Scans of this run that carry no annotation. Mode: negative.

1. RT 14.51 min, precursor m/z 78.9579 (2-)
62.963 -> 10; 78.958 -> 999

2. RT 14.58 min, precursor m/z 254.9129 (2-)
78.081 -> 67; 78.086 -> 92; 78.094 -> 67; 78.100 -> 107
78.110 -> 102; 78.958 -> 322; 122.004 -> 120; 122.019 -> 77
122.030 -> 173; 122.049 -> 115; 156.936 -> 334; 213.259 -> 72
236.903 -> 999; 254.913 -> 189

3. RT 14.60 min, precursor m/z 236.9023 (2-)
78.081 -> 41; 78.086 -> 107; 78.099 -> 109; 78.108 -> 101
78.119 -> 39; 78.958 -> 543; 122.004 -> 92; 122.018 -> 48
122.029 -> 149; 122.048 -> 104; 156.935 -> 114; 213.680 -> 42
218.892 -> 79; 236.903 -> 999

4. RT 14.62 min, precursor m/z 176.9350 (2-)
78.075 -> 61; 78.086 -> 114; 78.097 -> 114; 78.104 -> 81
78.109 -> 105; 78.117 -> 55; 78.958 -> 999; 121.983 -> 54
122.004 -> 138; 122.024 -> 153; 122.040 -> 86; 122.050 -> 112
158.925 -> 225; 176.935 -> 239

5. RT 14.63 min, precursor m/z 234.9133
78.073 -> 70; 78.084 -> 164; 78.097 -> 211; 78.106 -> 125
78.112 -> 124; 78.958 -> 608; 121.999 -> 86; 122.009 -> 67
122.023 -> 192; 122.034 -> 136; 122.052 -> 182; 122.070 -> 62
216.904 -> 228; 234.914 -> 999

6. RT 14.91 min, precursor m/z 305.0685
74.023 -> 208; 78.086 -> 665; 78.091 -> 302; 78.098 -> 697
78.102 -> 223; 78.106 -> 253; 78.111 -> 422; 122.006 -> 627
122.028 -> 999; 122.044 -> 425; 122.071 -> 223; 128.034 -> 515
143.045 -> 623; 272.089 -> 478

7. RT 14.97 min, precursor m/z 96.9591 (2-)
78.087 -> 35; 78.099 -> 23; 78.109 -> 35; 78.958 -> 999
79.956 -> 42; 96.959 -> 380

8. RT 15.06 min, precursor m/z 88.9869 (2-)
51.178 -> 174; 52.637 -> 187; 60.992 -> 358; 78.073 -> 277
78.077 -> 207; 78.086 -> 999; 78.094 -> 459; 78.100 -> 653
78.111 -> 615; 78.117 -> 190; 78.121 -> 359; 88.987 -> 231
95.798 -> 178; 109.046 -> 365

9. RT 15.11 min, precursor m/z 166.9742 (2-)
78.073 -> 39; 78.083 -> 82; 78.094 -> 42; 78.101 -> 77
78.106 -> 75; 78.114 -> 43; 78.119 -> 40; 78.958 -> 999
121.996 -> 49; 122.007 -> 66; 122.027 -> 128; 122.041 -> 36
122.051 -> 37; 122.057 -> 31

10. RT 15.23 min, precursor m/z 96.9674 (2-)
78.081 -> 40; 78.095 -> 45; 78.105 -> 46; 78.958 -> 999
79.956 -> 695

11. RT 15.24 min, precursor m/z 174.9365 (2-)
76.969 -> 306; 78.083 -> 156; 78.092 -> 91; 78.098 -> 74
78.104 -> 93; 78.958 -> 414; 94.980 -> 286; 96.959 -> 84
121.995 -> 68; 122.006 -> 74; 122.024 -> 235; 122.045 -> 155
156.926 -> 896; 174.937 -> 999

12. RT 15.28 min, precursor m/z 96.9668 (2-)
78.081 -> 49; 78.086 -> 55; 78.097 -> 45; 78.105 -> 66
78.119 -> 46; 78.958 -> 583; 79.956 -> 999

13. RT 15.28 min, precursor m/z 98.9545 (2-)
78.076 -> 12; 78.087 -> 38; 78.097 -> 48; 78.101 -> 11
78.105 -> 33; 78.111 -> 15; 78.118 -> 20; 80.962 -> 14
81.952 -> 106; 89.941 -> 10; 90.042 -> 10; 98.955 -> 999
109.029 -> 12; 109.037 -> 18

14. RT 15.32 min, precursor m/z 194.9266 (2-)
79.956 -> 22; 96.959 -> 999; 122.023 -> 30

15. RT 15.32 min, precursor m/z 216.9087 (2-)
78.079 -> 22; 78.084 -> 61; 78.095 -> 58; 78.104 -> 30
78.109 -> 33; 78.117 -> 24; 79.956 -> 26; 96.959 -> 999
109.364 -> 24; 122.006 -> 41; 122.027 -> 58; 122.044 -> 46
122.069 -> 25; 216.909 -> 33

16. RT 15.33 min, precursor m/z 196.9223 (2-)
78.071 -> 95; 78.081 -> 233; 78.093 -> 262; 78.098 -> 119
78.107 -> 194; 78.116 -> 142; 96.959 -> 999; 98.955 -> 850
98.963 -> 197; 109.188 -> 109; 122.001 -> 308; 122.022 -> 341
122.041 -> 261; 122.068 -> 105

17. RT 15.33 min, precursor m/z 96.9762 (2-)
78.084 -> 80; 78.093 -> 42; 78.103 -> 58; 78.958 -> 302
79.956 -> 999

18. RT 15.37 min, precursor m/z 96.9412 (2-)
78.096 -> 47; 78.102 -> 49; 78.958 -> 210; 79.956 -> 999

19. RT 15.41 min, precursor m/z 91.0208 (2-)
59.966 -> 136; 74.990 -> 753; 75.961 -> 66; 78.071 -> 26
78.082 -> 31; 78.087 -> 32; 78.091 -> 47; 78.098 -> 71
78.106 -> 81; 78.111 -> 28; 78.119 -> 24; 91.021 -> 104
93.000 -> 999

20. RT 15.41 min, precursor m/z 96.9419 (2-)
78.085 -> 51; 78.096 -> 55; 78.108 -> 66; 78.958 -> 163
79.956 -> 999

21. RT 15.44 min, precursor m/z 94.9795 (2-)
76.969 -> 999; 78.088 -> 33; 78.095 -> 31; 78.101 -> 41
78.106 -> 22; 78.112 -> 38; 78.121 -> 22; 94.980 -> 563

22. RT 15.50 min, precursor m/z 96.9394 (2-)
78.086 -> 46; 78.096 -> 64; 78.108 -> 63; 78.958 -> 262
79.956 -> 999; 96.939 -> 146

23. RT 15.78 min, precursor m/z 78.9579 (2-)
72.938 -> 7; 78.958 -> 999; 96.976 -> 11

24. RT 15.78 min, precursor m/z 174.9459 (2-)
76.969 -> 83; 78.079 -> 90; 78.088 -> 60; 78.094 -> 86
78.106 -> 83; 78.958 -> 999; 94.979 -> 78; 121.991 -> 81
122.002 -> 64; 122.011 -> 49; 122.021 -> 144; 122.045 -> 105
156.926 -> 300; 157.014 -> 68

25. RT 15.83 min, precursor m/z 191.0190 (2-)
57.033 -> 58; 78.086 -> 129; 78.098 -> 153; 78.111 -> 135
78.118 -> 58; 85.029 -> 198; 87.008 -> 352; 111.008 -> 999
121.999 -> 60; 122.010 -> 84; 122.030 -> 175; 122.045 -> 96
129.019 -> 75; 191.019 -> 208

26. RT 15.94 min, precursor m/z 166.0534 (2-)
78.077 -> 67; 78.085 -> 174; 78.094 -> 107; 78.099 -> 144
78.104 -> 92; 78.110 -> 132; 79.956 -> 677; 122.003 -> 201
122.012 -> 66; 122.029 -> 251; 122.039 -> 76; 122.050 -> 167
122.070 -> 74; 166.054 -> 999

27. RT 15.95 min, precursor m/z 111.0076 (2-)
78.072 -> 348; 78.085 -> 936; 78.094 -> 494; 78.099 -> 403
78.104 -> 770; 78.114 -> 582; 111.008 -> 502; 122.003 -> 999
122.018 -> 477; 122.029 -> 919; 122.038 -> 754; 122.051 -> 453
122.059 -> 380; 127.041 -> 383

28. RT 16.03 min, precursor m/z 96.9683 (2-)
78.084 -> 43; 78.094 -> 32; 78.099 -> 29; 78.107 -> 45
78.958 -> 999; 79.956 -> 73; 96.968 -> 110

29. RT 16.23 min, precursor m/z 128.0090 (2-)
78.085 -> 760; 78.089 -> 227; 78.092 -> 257; 78.097 -> 563
78.102 -> 294; 78.107 -> 747; 78.117 -> 260; 109.268 -> 226
121.977 -> 224; 122.001 -> 781; 122.026 -> 999; 122.046 -> 818
122.066 -> 247; 128.009 -> 275

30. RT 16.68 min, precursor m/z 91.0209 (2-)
59.966 -> 135; 74.990 -> 742; 75.961 -> 75; 78.067 -> 34
78.074 -> 27; 78.080 -> 85; 78.087 -> 35; 78.092 -> 83
78.102 -> 89; 78.113 -> 31; 91.021 -> 82; 93.000 -> 999
93.818 -> 26; 94.630 -> 24

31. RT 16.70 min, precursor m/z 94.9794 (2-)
76.969 -> 999; 78.095 -> 29; 78.105 -> 30; 94.980 -> 603

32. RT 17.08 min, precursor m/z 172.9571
76.969 -> 60; 78.071 -> 30; 78.083 -> 81; 78.094 -> 74
78.100 -> 46; 78.104 -> 32; 78.109 -> 49; 111.008 -> 58
122.003 -> 80; 122.026 -> 83; 122.044 -> 70; 122.054 -> 39
154.947 -> 999; 172.958 -> 155

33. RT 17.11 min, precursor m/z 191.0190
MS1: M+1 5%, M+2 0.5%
57.033 -> 50; 78.069 -> 40; 78.081 -> 76; 78.091 -> 54
78.105 -> 57; 85.028 -> 237; 87.008 -> 329; 111.008 -> 999
121.997 -> 85; 122.019 -> 99; 122.035 -> 45; 122.046 -> 41
129.018 -> 55; 191.019 -> 181

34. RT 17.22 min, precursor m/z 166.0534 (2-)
78.070 -> 62; 78.079 -> 60; 78.085 -> 119; 78.094 -> 158
78.102 -> 66; 78.107 -> 95; 78.114 -> 50; 79.956 -> 485
109.262 -> 59; 109.273 -> 48; 121.999 -> 174; 122.021 -> 251
122.043 -> 167; 166.054 -> 999

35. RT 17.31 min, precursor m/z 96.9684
78.080 -> 23; 78.084 -> 76; 78.093 -> 38; 78.098 -> 44
78.104 -> 32; 78.109 -> 54; 78.958 -> 999; 79.956 -> 29
96.968 -> 85

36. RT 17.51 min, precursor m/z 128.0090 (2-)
78.076 -> 168; 78.084 -> 664; 78.089 -> 253; 78.097 -> 663
78.102 -> 174; 78.107 -> 672; 78.118 -> 330; 121.983 -> 230
121.998 -> 405; 122.008 -> 259; 122.024 -> 999; 122.033 -> 265
122.044 -> 572; 128.009 -> 409

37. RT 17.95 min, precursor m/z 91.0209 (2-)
59.966 -> 137; 74.990 -> 670; 75.961 -> 75; 78.084 -> 77
78.096 -> 78; 78.105 -> 69; 78.111 -> 22; 78.119 -> 27
91.021 -> 87; 93.000 -> 999

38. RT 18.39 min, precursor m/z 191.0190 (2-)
78.083 -> 203; 78.088 -> 87; 78.093 -> 74; 78.098 -> 86
78.106 -> 217; 78.111 -> 78; 85.028 -> 222; 87.008 -> 315
111.008 -> 999; 121.997 -> 151; 122.016 -> 111; 122.028 -> 212
122.042 -> 138; 191.019 -> 114

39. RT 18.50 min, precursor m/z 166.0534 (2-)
78.077 -> 59; 78.088 -> 145; 78.098 -> 154; 78.102 -> 148
78.111 -> 99; 78.116 -> 101; 79.956 -> 673; 121.985 -> 52
122.005 -> 171; 122.025 -> 195; 122.035 -> 109; 122.051 -> 140
122.061 -> 71; 166.054 -> 999

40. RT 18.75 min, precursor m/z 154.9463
78.070 -> 20; 78.086 -> 59; 78.092 -> 20; 78.097 -> 76
78.101 -> 45; 78.110 -> 58; 121.980 -> 26; 122.000 -> 71
122.021 -> 62; 122.031 -> 47; 122.048 -> 92; 122.056 -> 25
122.071 -> 21; 154.947 -> 999

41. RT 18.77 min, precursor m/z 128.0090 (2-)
78.071 -> 305; 78.076 -> 301; 78.086 -> 810; 78.096 -> 999
78.109 -> 769; 78.116 -> 302; 94.635 -> 314; 109.172 -> 304
122.000 -> 879; 122.020 -> 889; 122.031 -> 461; 122.046 -> 984
122.054 -> 328; 128.009 -> 762

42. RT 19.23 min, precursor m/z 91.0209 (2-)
59.966 -> 139; 74.990 -> 720; 75.961 -> 68; 78.074 -> 31
78.083 -> 62; 78.089 -> 29; 78.098 -> 57; 78.104 -> 27
78.110 -> 50; 78.121 -> 27; 91.021 -> 75; 93.000 -> 999
109.474 -> 31; 109.483 -> 22

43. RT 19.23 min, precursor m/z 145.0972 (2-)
78.075 -> 95; 78.085 -> 347; 78.094 -> 209; 78.100 -> 118
78.107 -> 285; 78.119 -> 135; 109.099 -> 92; 121.979 -> 102
121.998 -> 127; 122.009 -> 178; 122.028 -> 470; 122.052 -> 226
127.250 -> 112; 145.098 -> 999

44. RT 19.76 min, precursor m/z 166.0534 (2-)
78.075 -> 68; 78.086 -> 167; 78.099 -> 132; 78.104 -> 55
78.108 -> 135; 78.114 -> 105; 78.122 -> 59; 79.956 -> 560
122.001 -> 121; 122.024 -> 180; 122.036 -> 103; 122.052 -> 164
127.228 -> 58; 166.054 -> 999

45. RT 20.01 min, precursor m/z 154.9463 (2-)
76.969 -> 27; 78.073 -> 28; 78.081 -> 30; 78.086 -> 65
78.094 -> 51; 78.100 -> 26; 78.105 -> 61; 122.003 -> 77
122.020 -> 44; 122.031 -> 53; 122.042 -> 30; 122.052 -> 48
154.947 -> 999; 172.957 -> 101

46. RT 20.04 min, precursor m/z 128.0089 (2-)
78.073 -> 394; 78.082 -> 513; 78.088 -> 451; 78.097 -> 888
78.109 -> 921; 78.120 -> 368; 121.973 -> 254; 122.003 -> 999
122.011 -> 325; 122.019 -> 530; 122.030 -> 803; 122.042 -> 606
122.053 -> 535; 128.009 -> 654

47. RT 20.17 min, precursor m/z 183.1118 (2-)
78.074 -> 74; 78.082 -> 60; 78.088 -> 119; 78.096 -> 122
78.103 -> 50; 78.108 -> 123; 78.119 -> 50; 122.005 -> 163
122.021 -> 73; 122.032 -> 162; 122.044 -> 58; 122.054 -> 92
138.093 -> 999; 183.112 -> 85

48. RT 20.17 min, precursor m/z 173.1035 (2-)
78.074 -> 55; 78.088 -> 181; 78.096 -> 142; 78.107 -> 151
94.640 -> 49; 109.182 -> 59; 122.003 -> 174; 122.013 -> 69
122.031 -> 238; 122.053 -> 161; 127.347 -> 79; 131.082 -> 999
156.077 -> 50; 173.103 -> 85

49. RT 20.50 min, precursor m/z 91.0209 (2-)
59.966 -> 126; 74.990 -> 675; 75.961 -> 46; 78.083 -> 56
78.088 -> 42; 78.096 -> 73; 78.101 -> 34; 78.106 -> 79
78.111 -> 25; 78.116 -> 31; 91.021 -> 76; 93.000 -> 999
93.816 -> 22; 109.225 -> 25

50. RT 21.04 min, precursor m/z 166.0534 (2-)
78.072 -> 71; 78.083 -> 106; 78.102 -> 101; 78.108 -> 154
78.116 -> 63; 79.956 -> 551; 121.979 -> 58; 122.000 -> 117
122.010 -> 50; 122.021 -> 118; 122.037 -> 104; 122.048 -> 157
122.064 -> 62; 166.054 -> 999

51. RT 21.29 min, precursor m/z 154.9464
76.969 -> 17; 78.079 -> 19; 78.083 -> 33; 78.090 -> 40
78.095 -> 34; 78.100 -> 56; 78.104 -> 17; 78.109 -> 70
121.990 -> 15; 122.009 -> 53; 122.020 -> 32; 122.031 -> 85
122.047 -> 48; 154.947 -> 999

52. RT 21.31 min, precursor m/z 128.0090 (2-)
78.071 -> 476; 78.080 -> 548; 78.085 -> 713; 78.094 -> 721
78.101 -> 649; 78.106 -> 869; 78.112 -> 537; 121.977 -> 488
121.994 -> 428; 122.004 -> 837; 122.021 -> 999; 122.034 -> 543
122.044 -> 917; 128.009 -> 806

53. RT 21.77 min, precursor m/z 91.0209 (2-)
59.966 -> 140; 74.990 -> 667; 75.961 -> 46; 78.084 -> 47
78.090 -> 22; 78.097 -> 77; 78.109 -> 67; 78.119 -> 28
91.021 -> 72; 93.000 -> 999; 109.134 -> 22

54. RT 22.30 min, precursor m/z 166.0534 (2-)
78.077 -> 54; 78.087 -> 155; 78.098 -> 146; 78.103 -> 89
78.112 -> 118; 79.956 -> 580; 122.009 -> 136; 122.030 -> 208
122.039 -> 81; 122.056 -> 85; 127.474 -> 40; 127.485 -> 40
166.054 -> 999; 180.675 -> 41

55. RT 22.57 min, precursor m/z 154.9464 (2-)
78.077 -> 23; 78.085 -> 22; 78.091 -> 43; 78.098 -> 49
78.104 -> 41; 78.109 -> 27; 78.114 -> 39; 122.006 -> 43
122.016 -> 23; 122.032 -> 100; 122.052 -> 58; 127.442 -> 21
154.947 -> 999; 172.957 -> 101

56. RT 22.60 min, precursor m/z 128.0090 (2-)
78.077 -> 214; 78.091 -> 531; 78.098 -> 519; 78.110 -> 584
78.115 -> 256; 78.121 -> 297; 78.125 -> 225; 121.988 -> 230
122.004 -> 260; 122.014 -> 318; 122.031 -> 999; 122.054 -> 720
122.073 -> 216; 128.009 -> 400

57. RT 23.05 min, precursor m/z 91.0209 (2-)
59.966 -> 123; 74.990 -> 670; 75.961 -> 53; 78.089 -> 85
78.098 -> 45; 78.104 -> 27; 78.110 -> 76; 78.123 -> 30
91.021 -> 87; 93.000 -> 999; 93.817 -> 21; 109.248 -> 21
109.257 -> 21

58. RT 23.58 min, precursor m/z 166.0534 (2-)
78.080 -> 51; 78.089 -> 152; 78.102 -> 99; 78.107 -> 49
78.113 -> 124; 78.123 -> 60; 79.956 -> 534; 122.009 -> 157
122.024 -> 54; 122.035 -> 141; 122.046 -> 49; 122.057 -> 129
122.077 -> 52; 166.054 -> 999

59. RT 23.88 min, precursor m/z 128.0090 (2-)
78.089 -> 155; 78.093 -> 570; 78.105 -> 708; 78.114 -> 455
78.123 -> 192; 78.128 -> 218; 93.820 -> 175; 109.260 -> 158
122.015 -> 632; 122.038 -> 999; 122.056 -> 379; 122.066 -> 182
122.083 -> 188; 128.009 -> 398

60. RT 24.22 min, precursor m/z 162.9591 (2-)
56.995 -> 998; 78.092 -> 528; 78.105 -> 647; 78.113 -> 362
78.119 -> 255; 122.013 -> 481; 122.024 -> 260; 122.039 -> 815
122.056 -> 340; 122.066 -> 294; 122.966 -> 999; 140.977 -> 365
162.959 -> 201; 166.957 -> 371

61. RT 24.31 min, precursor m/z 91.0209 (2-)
59.966 -> 150; 74.990 -> 741; 75.961 -> 60; 78.091 -> 43
78.096 -> 25; 78.101 -> 26; 78.106 -> 84; 78.112 -> 23
78.116 -> 70; 78.129 -> 27; 91.021 -> 103; 93.000 -> 999
109.177 -> 25

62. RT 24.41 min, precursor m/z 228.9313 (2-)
56.995 -> 155; 59.984 -> 134; 78.092 -> 136; 78.097 -> 90
78.105 -> 141; 78.115 -> 161; 122.011 -> 111; 122.036 -> 211
122.046 -> 67; 122.055 -> 123; 122.066 -> 77; 188.939 -> 999
206.949 -> 223; 228.932 -> 65

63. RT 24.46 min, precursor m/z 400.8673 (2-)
56.995 -> 253; 59.984 -> 99; 78.094 -> 151; 78.107 -> 113
78.117 -> 142; 78.128 -> 68; 122.022 -> 80; 122.036 -> 187
122.057 -> 108; 188.939 -> 225; 211.176 -> 91; 294.903 -> 363
312.915 -> 130; 400.868 -> 999

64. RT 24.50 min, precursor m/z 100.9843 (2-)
56.995 -> 749; 60.992 -> 489; 69.334 -> 230; 78.081 -> 369
78.091 -> 967; 78.096 -> 462; 78.101 -> 601; 78.106 -> 502
78.115 -> 999; 78.126 -> 461; 93.815 -> 214; 109.297 -> 200
109.331 -> 348; 109.341 -> 211

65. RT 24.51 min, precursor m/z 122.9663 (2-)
56.995 -> 305; 59.984 -> 265; 78.067 -> 315; 78.078 -> 562
78.089 -> 612; 78.094 -> 586; 78.100 -> 405; 78.105 -> 448
78.113 -> 999; 78.118 -> 415; 78.126 -> 413; 109.092 -> 330
109.132 -> 284; 127.239 -> 482

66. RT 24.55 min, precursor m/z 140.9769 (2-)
78.067 -> 233; 78.076 -> 297; 78.081 -> 220; 78.090 -> 999
78.099 -> 497; 78.111 -> 955; 78.123 -> 488; 109.560 -> 311
109.569 -> 209; 122.011 -> 972; 122.029 -> 820; 122.052 -> 950
122.076 -> 347; 127.788 -> 236

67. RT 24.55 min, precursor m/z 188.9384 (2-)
56.995 -> 270; 59.984 -> 274; 78.088 -> 237; 78.093 -> 180
78.103 -> 300; 78.115 -> 182; 78.127 -> 128; 109.350 -> 137
122.015 -> 289; 122.034 -> 464; 122.056 -> 364; 122.081 -> 131
188.939 -> 999; 206.949 -> 235

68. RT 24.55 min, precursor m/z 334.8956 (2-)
56.995 -> 455; 78.094 -> 282; 78.106 -> 302; 78.115 -> 297
78.121 -> 144; 122.014 -> 299; 122.040 -> 441; 122.049 -> 130
122.057 -> 238; 188.939 -> 290; 211.936 -> 214; 294.904 -> 999
312.914 -> 309; 334.896 -> 980

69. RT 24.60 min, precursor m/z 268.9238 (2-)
56.995 -> 245; 59.984 -> 85; 78.090 -> 36; 78.106 -> 51
122.018 -> 34; 122.037 -> 84; 122.062 -> 50; 162.959 -> 47
188.939 -> 650; 206.950 -> 164; 228.932 -> 999; 228.987 -> 29
268.924 -> 91; 272.922 -> 52

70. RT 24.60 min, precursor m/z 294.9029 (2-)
56.995 -> 204; 59.984 -> 153; 78.090 -> 78; 78.101 -> 80
78.110 -> 50; 78.116 -> 89; 122.017 -> 90; 122.039 -> 96
122.058 -> 87; 162.959 -> 57; 188.939 -> 999; 206.950 -> 241
294.904 -> 479; 312.915 -> 131

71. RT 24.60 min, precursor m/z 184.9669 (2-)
78.089 -> 557; 78.094 -> 324; 78.101 -> 724; 78.106 -> 287
78.116 -> 536; 78.125 -> 291; 109.112 -> 295; 122.008 -> 559
122.019 -> 233; 122.031 -> 999; 122.042 -> 318; 122.061 -> 577
127.266 -> 245; 180.371 -> 209

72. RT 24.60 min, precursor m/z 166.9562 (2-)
78.088 -> 374; 78.094 -> 654; 78.101 -> 610; 78.110 -> 611
78.116 -> 689; 78.126 -> 406; 109.052 -> 358; 121.992 -> 313
122.005 -> 346; 122.016 -> 999; 122.029 -> 493; 122.041 -> 802
122.048 -> 599; 122.060 -> 862

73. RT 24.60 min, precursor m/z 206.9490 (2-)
78.080 -> 284; 78.094 -> 578; 78.102 -> 535; 78.107 -> 303
78.112 -> 530; 78.118 -> 318; 78.128 -> 228; 108.884 -> 247
122.014 -> 803; 122.039 -> 999; 122.061 -> 689; 127.001 -> 310
188.940 -> 235; 214.527 -> 293

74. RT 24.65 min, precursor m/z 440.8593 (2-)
56.995 -> 242; 59.984 -> 60; 78.100 -> 48; 78.105 -> 80
78.120 -> 52; 122.017 -> 70; 122.041 -> 121; 122.058 -> 54
188.939 -> 370; 206.949 -> 63; 294.904 -> 157; 312.915 -> 44
400.868 -> 999; 440.861 -> 335

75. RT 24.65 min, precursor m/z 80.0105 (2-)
53.245 -> 223; 54.237 -> 189; 78.079 -> 265; 78.089 -> 846
78.094 -> 354; 78.100 -> 772; 78.106 -> 726; 78.114 -> 999
78.119 -> 629; 78.128 -> 508; 94.039 -> 212

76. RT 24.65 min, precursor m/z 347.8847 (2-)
56.995 -> 286; 78.093 -> 276; 78.106 -> 326; 78.116 -> 290
122.016 -> 286; 122.039 -> 444; 122.060 -> 307; 188.939 -> 999
206.950 -> 227; 214.655 -> 166; 294.904 -> 531; 312.916 -> 169
347.886 -> 189; 400.869 -> 565

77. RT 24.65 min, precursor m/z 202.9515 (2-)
56.995 -> 225; 78.090 -> 190; 78.103 -> 248; 78.115 -> 264
78.124 -> 93; 109.148 -> 94; 122.012 -> 242; 122.036 -> 332
122.059 -> 266; 122.967 -> 177; 162.959 -> 999; 188.939 -> 568
206.951 -> 130; 211.540 -> 226

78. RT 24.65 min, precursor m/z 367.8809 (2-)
56.995 -> 358; 78.092 -> 352; 78.102 -> 326; 78.115 -> 375
122.012 -> 327; 122.031 -> 240; 122.043 -> 366; 122.055 -> 234
188.939 -> 999; 206.949 -> 244; 294.904 -> 406; 334.896 -> 289
347.886 -> 229; 400.867 -> 505

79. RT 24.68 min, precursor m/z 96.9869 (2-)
56.995 -> 999; 78.080 -> 76; 78.087 -> 91; 78.092 -> 243
78.099 -> 70; 78.104 -> 231; 78.108 -> 51; 78.113 -> 206
78.122 -> 125; 78.958 -> 158; 78.966 -> 67; 104.933 -> 56
109.588 -> 47; 109.605 -> 75

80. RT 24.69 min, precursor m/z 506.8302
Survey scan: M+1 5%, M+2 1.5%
56.995 -> 345; 59.984 -> 57; 78.090 -> 120; 78.098 -> 53
78.103 -> 159; 122.009 -> 108; 122.036 -> 220; 122.056 -> 152
188.939 -> 545; 206.950 -> 135; 294.904 -> 97; 400.868 -> 999
488.115 -> 77; 506.832 -> 686

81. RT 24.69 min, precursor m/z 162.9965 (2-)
56.995 -> 867; 59.984 -> 55; 60.992 -> 60; 78.109 -> 46
78.113 -> 58; 122.011 -> 50; 122.030 -> 57; 122.042 -> 54
122.047 -> 48; 122.056 -> 53; 122.967 -> 999; 140.977 -> 214
166.957 -> 217; 184.968 -> 67

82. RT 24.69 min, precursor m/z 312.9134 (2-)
78.090 -> 234; 78.096 -> 313; 78.102 -> 448; 78.108 -> 790
78.117 -> 580; 109.146 -> 235; 109.154 -> 274; 122.013 -> 497
122.036 -> 902; 122.047 -> 668; 122.065 -> 377; 188.939 -> 429
209.910 -> 999; 294.904 -> 399

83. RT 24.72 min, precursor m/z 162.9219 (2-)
56.995 -> 876; 59.984 -> 67; 60.992 -> 57; 78.090 -> 33
78.103 -> 40; 78.116 -> 42; 96.987 -> 28; 122.018 -> 37
122.034 -> 59; 122.058 -> 49; 122.967 -> 999; 140.977 -> 229
166.957 -> 184; 184.968 -> 74

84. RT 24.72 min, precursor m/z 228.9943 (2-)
56.995 -> 152; 59.984 -> 96; 122.039 -> 26; 162.959 -> 54
188.939 -> 999; 206.949 -> 209

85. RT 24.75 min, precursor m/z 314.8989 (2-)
56.995 -> 280; 78.096 -> 150; 78.104 -> 152; 78.110 -> 193
78.120 -> 183; 122.036 -> 241; 122.048 -> 247; 122.068 -> 165
188.939 -> 999; 206.949 -> 262; 212.209 -> 193; 228.932 -> 393
294.904 -> 179; 400.868 -> 464

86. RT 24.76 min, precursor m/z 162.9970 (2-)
56.995 -> 920; 59.984 -> 49; 60.992 -> 57; 78.095 -> 82
78.108 -> 54; 78.118 -> 82; 78.127 -> 49; 122.021 -> 79
122.034 -> 70; 122.045 -> 76; 122.064 -> 79; 122.967 -> 999
140.977 -> 226; 166.957 -> 185

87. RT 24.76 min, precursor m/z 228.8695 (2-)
56.995 -> 156; 59.984 -> 105; 162.959 -> 58; 188.939 -> 999
206.950 -> 215

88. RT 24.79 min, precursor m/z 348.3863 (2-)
78.081 -> 417; 78.094 -> 688; 78.102 -> 392; 78.113 -> 514
78.118 -> 448; 122.016 -> 866; 122.041 -> 849; 122.061 -> 828
188.939 -> 999; 189.943 -> 377; 294.904 -> 682; 295.907 -> 467
400.868 -> 392; 401.872 -> 484

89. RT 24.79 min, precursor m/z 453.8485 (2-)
56.995 -> 310; 78.094 -> 338; 78.105 -> 344; 78.114 -> 253
122.015 -> 380; 122.038 -> 596; 122.055 -> 225; 188.939 -> 999
206.949 -> 203; 210.855 -> 434; 294.903 -> 245; 400.868 -> 600
453.850 -> 645; 488.126 -> 226

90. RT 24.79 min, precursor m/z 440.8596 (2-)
56.994 -> 259; 59.984 -> 57; 78.092 -> 34; 78.102 -> 22
78.114 -> 32; 122.038 -> 41; 122.062 -> 29; 162.960 -> 33
188.939 -> 368; 206.950 -> 71; 294.904 -> 168; 312.915 -> 41
400.868 -> 999; 440.861 -> 362

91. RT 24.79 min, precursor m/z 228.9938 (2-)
56.995 -> 150; 59.984 -> 101; 78.106 -> 22; 122.062 -> 20
162.959 -> 60; 188.939 -> 999; 206.949 -> 215

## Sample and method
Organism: Mus musculus
Mass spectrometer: Thermo Q Exactive HF hybrid Orbitrap
Run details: material: cultured cells; treatment: DON (6-diazo-5-oxo-L-norleucine); chromatography: HILIC; SeQuant ZIC- pHILIC (150 x 2.1mm, 5um)
Dataset: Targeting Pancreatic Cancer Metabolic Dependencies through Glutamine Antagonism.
